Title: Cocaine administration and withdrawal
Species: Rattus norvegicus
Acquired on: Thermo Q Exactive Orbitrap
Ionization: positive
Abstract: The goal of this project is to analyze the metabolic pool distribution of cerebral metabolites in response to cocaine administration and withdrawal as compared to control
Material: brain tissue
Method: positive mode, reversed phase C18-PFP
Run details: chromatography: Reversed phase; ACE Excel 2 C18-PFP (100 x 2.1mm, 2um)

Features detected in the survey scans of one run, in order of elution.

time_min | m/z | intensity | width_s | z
1.46 | 191.9 | 1.1e5 | 2 | -
1.46 | 224.0 | 6.2e4 | 5 | -
1.46 | 700.1 | 4.7e4 | 2 | 1
1.46 | 288.2 | 3.8e4 | 2 | -
1.46 | 299.3 | 3.5e4 | 3 | -
1.46 | 405.8 | 2.7e4 | 2 | -
1.47 | 237.2 | 5.1e4 | 2 | -
1.47 | 205.1 | 4.0e4 | 7 | -
1.47 | 390.0 | 3.9e4 | 2 | -
1.47 | 216.4 | 3.8e4 | 3 | -
1.47 | 265.9 | 2.8e4 | 3 | -
1.48 | 365.3 | 3.2e4 | 2 | -
1.48 | 275.4 | 3.2e4 | 5 | -
1.48 | 191.2 | 3.1e4 | 2 | -
1.49 | 439.9 | 9.5e4 | 1 | 1
1.49 | 593.1 | 4.6e4 | 2 | -
1.49 | 414.5 | 3.4e4 | 2 | -
1.49 | 245.1 | 3.3e4 | 3 | -
1.49 | 98.0 | 2.9e4 | 11 | -
1.49 | 208.1 | 2.7e4 | 3 | -
1.49 | 566.8 | 8.3e4 | 2 | 1
1.49 | 820.3 | 5.6e4 | 2 | -
1.49 | 176.3 | 4.8e4 | 2 | -
1.49 | 152.2 | 4.0e4 | 3 | -
1.50 | 834.6 | 4.2e4 | 1 | 1
1.51 | 431.1 | 1.1e5 | 1 | 1
1.51 | 138.2 | 9.6e4 | 2 | -
1.51 | 355.6 | 5.0e4 | 2 | 1
1.51 | 564.8 | 8.0e4 | 2 | 1
1.51 | 226.9 | 6.8e4 | 2 | -
1.51 | 302.8 | 5.3e4 | 2 | -
1.51 | 417.7 | 3.4e4 | 1 | -
1.51 | 278.7 | 2.9e4 | 3 | -
1.52 | 399.2 | 9.9e4 | 2 | -
1.52 | 564.1 | 3.2e4 | 4 | -
1.52 | 698.3 | 3.0e4 | 3 | -
1.52 | 504.9 | 2.9e4 | 2 | -
1.52 | 533.9 | 2.8e4 | 3 | -
1.52 | 397.8 | 2.8e4 | 2 | -
1.52 | 296.9 | 4.5e4 | 2 | -
